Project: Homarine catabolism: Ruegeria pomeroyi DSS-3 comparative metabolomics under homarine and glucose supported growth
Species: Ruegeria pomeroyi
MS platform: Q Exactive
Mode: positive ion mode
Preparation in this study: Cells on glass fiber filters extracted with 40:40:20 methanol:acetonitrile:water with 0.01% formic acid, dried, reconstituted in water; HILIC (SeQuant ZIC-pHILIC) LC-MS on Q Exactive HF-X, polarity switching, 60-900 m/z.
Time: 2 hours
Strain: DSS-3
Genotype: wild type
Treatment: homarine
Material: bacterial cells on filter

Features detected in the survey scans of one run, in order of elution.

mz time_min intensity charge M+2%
294.033 10.08 2.9e4 - -
167.154 10.08 2.8e4 - -
153.074 10.08 2.8e4 - -
268.104 10.08 2.5e4 - -
138.907 10.08 2.5e4 - -
159.076 10.08 2.4e4 - -
172.097 10.08 2.2e4 - -
129.139 10.08 1.9e4 - -
120.091 10.08 1.9e4 - -
140.904 10.08 1.9e4 - -
184.058 10.09 1.3e5 - -
122.547 10.09 3.7e4 - -
60.067 10.09 3.6e4 - -
191.111 10.09 3.0e4 - -
349.994 10.09 2.7e4 - -
211.170 10.09 2.4e4 - -
146.118 10.09 2.2e4 - -
204.087 10.09 2.2e4 - -
111.081 10.09 2.1e4 - -
105.068 10.09 2.0e4 - -
160.133 10.11 8.9e4 - -
140.959 10.11 4.5e4 - -
122.081 10.11 4.3e4 - -
173.092 10.11 3.3e4 - -
128.057 10.11 3.1e4 - -
139.050 10.11 2.8e4 - -
179.162 10.11 2.5e4 - -
162.613 10.11 1.9e4 - -
391.961 10.11 1.9e4 - -
235.081 10.13 3.2e4 - -
266.100 10.13 2.3e4 - -
396.916 10.13 2.2e4 - -
168.077 10.13 2.0e4 - -
208.170 10.13 1.9e4 - -
183.074 10.14 8.4e4 - -
132.102 10.14 2.2e4 - -
205.056 10.14 2.1e4 - -
159.158 10.16 2.6e4 - -
123.117 10.16 2.1e4 - -
164.136 10.19 1.9e4 - -
238.108 10.22 8.3e4 - -
87.064 10.22 1.9e4 - -
263.124 10.24 2.9e4 - -
203.015 10.25 4.3e4 - -
139.050 10.25 2.4e4 - -
187.144 10.27 3.3e4 - -
279.159 10.27 2.9e4 - -
275.091 10.27 2.3e4 - -
193.095 10.27 2.0e4 - -
134.081 10.29 7.9e4 - -
147.984 10.29 2.7e4 - -
103.956 10.29 2.1e4 - -
478.865 10.29 1.8e4 - -
106.087 10.30 1.6e5 - -
106.053 10.30 2.6e4 - -
192.087 10.35 2.7e4 - -
60.067 10.35 2.6e4 - -
294.877 10.35 1.8e4 - -
137.984 10.39 3.5e4 - -
315.301 10.40 2.3e4 - -
277.140 10.40 1.9e4 - -
125.038 10.42 7.9e4 - -
201.196 10.42 2.7e4 - -
139.050 10.42 2.4e4 - -
810.133 10.42 2.2e4 - -
205.068 10.43 3.3e4 - -
102.055 10.45 5.4e4 - -
164.030 10.45 5.1e4 - -
129.041 10.45 2.7e4 - -
106.075 10.45 1.8e4 - -
171.074 10.49 5.1e4 - -
189.985 10.49 2.9e4 - -
185.128 10.49 1.7e4 - -
152.029 10.50 1.6e5 - -
234.070 10.50 3.1e4 - -
215.038 10.50 3.0e4 - -
147.074 10.50 1.9e4 - -
214.004 10.52 2.1e4 - -
170.100 10.52 1.7e4 - -
233.063 10.55 7.5e4 - -
213.085 10.55 5.5e4 - -
291.119 10.55 4.8e4 - -
174.076 10.55 4.5e4 - -
360.324 10.55 1.6e4 - -
140.082 10.58 1.9e5 - -
112.087 10.58 1.9e5 - -
95.061 10.58 1.8e5 - -
113.071 10.58 1.5e5 - -
122.072 10.58 1.3e5 - -
110.072 10.58 1.3e5 - -
131.082 10.58 1.3e5 - -
99.056 10.58 1.2e5 - -
129.102 10.58 1.2e5 - -
124.087 10.58 1.2e5 - -
73.077 10.58 1.1e5 - -
145.097 10.58 1.1e5 - -
126.066 10.58 1.1e5 - -
127.087 10.58 1.0e5 - -
111.056 10.58 1.0e5 - -
109.076 10.58 1.0e5 - -
125.071 10.58 9.9e4 - -
228.069 10.58 9.9e4 - -
117.103 10.58 9.9e4 - -
85.077 10.58 9.4e4 - -
99.092 10.58 9.4e4 - -
128.082 10.58 9.3e4 - -
100.051 10.58 9.0e4 - -
89.072 10.58 8.6e4 - -
136.087 10.58 8.3e4 - -
114.067 10.58 8.2e4 - -
146.092 10.58 7.8e4 - -
69.045 10.58 7.5e4 - -
113.108 10.58 7.0e4 - -
102.067 10.58 6.9e4 - -
141.066 10.58 6.3e4 - -
112.051 10.58 6.2e4 - -
125.082 10.58 6.1e4 - -
103.051 10.58 5.8e4 - -
173.092 10.58 5.7e4 - -
89.035 10.58 5.6e4 - -
155.154 10.58 5.5e4 - -
138.066 10.58 5.5e4 - -
127.050 10.58 5.2e4 - -
157.097 10.58 5.1e4 - -
84.056 10.58 5.0e4 - -
137.082 10.58 4.8e4 - -
150.103 10.58 4.8e4 - -
133.061 10.58 4.6e4 - -
132.077 10.58 4.3e4 - -
76.076 10.58 4.3e4 - -
113.046 10.58 4.2e4 - -
147.077 10.58 4.1e4 - -
85.040 10.58 4.1e4 - -
153.077 10.58 4.1e4 - -
88.051 10.58 4.0e4 - -
108.057 10.58 4.0e4 - -
155.082 10.58 3.8e4 - -
127.062 10.58 3.7e4 - -
130.061 10.58 3.7e4 - -
112.076 10.58 3.6e4 - -
128.071 10.58 3.6e4 - -
159.113 10.58 3.4e4 - -
159.077 10.58 3.4e4 - -
115.051 10.58 3.1e4 - -
155.118 10.58 2.9e4 - -
176.092 10.58 2.9e4 - -
210.058 10.58 2.8e4 - -
119.083 10.58 2.5e4 - -
142.086 10.58 2.4e4 - -
226.053 10.58 2.2e4 - -
137.107 10.58 1.9e4 - -
142.117 10.58 1.8e4 - -
121.076 10.58 1.8e4 - -
186.113 10.58 1.7e4 - -
128.107 10.58 1.7e4 - -
197.129 10.58 1.6e4 - -
130.086 10.62 1.4e5 1 -
186.944 10.63 2.2e4 - -
144.928 10.65 7.3e4 - -
316.188 10.65 5.9e4 - -
299.943 10.65 3.7e4 - -
84.081 10.65 2.2e4 - -
168.946 10.65 1.9e4 - -
278.903 10.67 7.8e4 - -
356.881 10.67 3.4e4 - -
189.087 10.67 1.9e4 - -
197.009 10.67 1.9e4 - -
120.973 10.68 2.7e4 - -
146.081 10.68 1.9e4 - -
162.929 10.68 1.7e4 - -
416.847 10.68 1.6e4 - -
61.041 10.72 1.5e5 - -
300.885 10.73 2.3e4 - -
193.159 10.73 1.7e4 - -
62.983 10.75 9.0e4 - -
400.888 10.75 4.8e4 - -
96.958 10.75 1.7e4 - -
122.007 10.76 6.6e4 1 -
298.909 10.76 2.4e4 - -
263.074 10.76 2.4e4 - -
259.951 10.76 2.1e4 - -
300.977 10.78 5.6e4 - -
278.995 10.78 4.6e4 - -
198.950 10.78 2.1e4 - -
378.862 10.80 1.8e4 - -
218.937 10.83 4.7e4 - -
236.073 10.83 3.7e4 - -
130.063 10.83 1.9e4 - -
203.956 10.83 1.7e4 - -
78.956 10.84 3.4e4 - -
139.050 10.84 2.4e4 - -
120.078 10.84 1.8e4 - -
112.062 10.86 3.7e4 - -
163.033 10.86 2.6e4 - -
137.984 10.88 3.5e4 - -
174.087 10.88 2.7e4 - -
168.121 10.88 2.3e4 - -
272.143 10.88 2.1e4 - -
105.043 10.89 7.0e4 - -
86.097 10.89 1.8e4 - -
